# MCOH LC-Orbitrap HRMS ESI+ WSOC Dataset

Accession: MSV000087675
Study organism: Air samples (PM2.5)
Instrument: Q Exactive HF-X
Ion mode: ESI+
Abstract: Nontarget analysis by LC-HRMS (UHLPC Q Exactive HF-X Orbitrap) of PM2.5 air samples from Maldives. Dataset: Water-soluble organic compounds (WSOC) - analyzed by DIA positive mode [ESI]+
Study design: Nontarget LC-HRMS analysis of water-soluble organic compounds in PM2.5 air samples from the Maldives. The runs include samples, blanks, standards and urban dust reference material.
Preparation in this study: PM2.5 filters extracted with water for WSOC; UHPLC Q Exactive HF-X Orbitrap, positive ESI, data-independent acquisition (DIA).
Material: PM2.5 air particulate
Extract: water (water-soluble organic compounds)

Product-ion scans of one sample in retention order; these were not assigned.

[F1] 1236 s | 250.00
strong (>30%): 55.0545 57.0701 59.0606 62.9819 65.0387 79.0590 81.0772 91.0594 95.0898 96.0851 114.0913 128.9534 149.0233 227.1752

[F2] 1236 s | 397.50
strong (>30%): 55.0545 57.0701 59.0606 69.0700 71.0856 75.0284 89.0657 114.0913 118.9980 137.0085 149.0234 152.0193 153.0034
medium (5-30%): 97.1045

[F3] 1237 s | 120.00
strong (>30%): 55.0545 58.0290 58.0654 59.0494 98.9875 100.0790
medium (5-30%): 59.0732 62.9819 65.0387 67.0543 69.0699 78.9991 79.0590 91.0594

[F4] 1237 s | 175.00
strong (>30%): 55.0545 62.9292 63.0231 64.9274 65.0387 83.0930 121.0284 135.0440 138.9927 140.9909 149.0233 163.0389
medium (5-30%): 91.0594 95.0534

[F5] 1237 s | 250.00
strong (>30%): 55.0545 57.0701 59.0606 62.9819 65.0387 79.0590 81.0772 91.0594 95.0898 96.0851 114.0914 128.9535 149.0234 227.1753

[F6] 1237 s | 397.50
strong (>30%): 55.0545 57.0701 59.0606 69.0699 71.0856 75.0283 89.0657 114.0913 118.9979 137.0085 149.0233 152.0193 153.0033 170.0299

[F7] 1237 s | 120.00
strong (>30%): 55.0545 58.0290 58.0654 59.0494 65.0387 98.9875 100.0791
medium (5-30%): 59.0732 62.9819 67.0544 69.0700 78.9991 79.0590 91.0594

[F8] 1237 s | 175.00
strong (>30%): 55.0545 62.9292 63.0231 64.9274 65.0387 83.0930 121.0284 135.0440 138.9927 140.9909 149.0233 163.0389
medium (5-30%): 72.0444 95.0534

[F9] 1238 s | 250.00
strong (>30%): 55.0545 57.0701 59.0606 62.9819 65.0387 79.0590 81.0772 91.0594 95.0898 96.0851 114.0913 128.9534 149.0233 227.1753

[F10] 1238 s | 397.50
strong (>30%): 55.0545 57.0701 59.0606 69.0699 71.0855 75.0283 89.0657 114.0913 118.9979 137.0084 149.0233 152.0193 153.0033 170.0299

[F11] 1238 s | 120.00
strong (>30%): 55.0545 58.0290 58.0654 59.0494 98.9875 100.0790
medium (5-30%): 59.0732 62.9292 62.9819 65.0387 67.0543 69.0700 79.0590 91.0594

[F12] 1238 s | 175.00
strong (>30%): 55.0545 62.9292 62.9819 63.0231 64.9274 65.0387 83.0930 121.0284 121.0395 135.0439 138.9926 140.9908 149.0233 163.0388
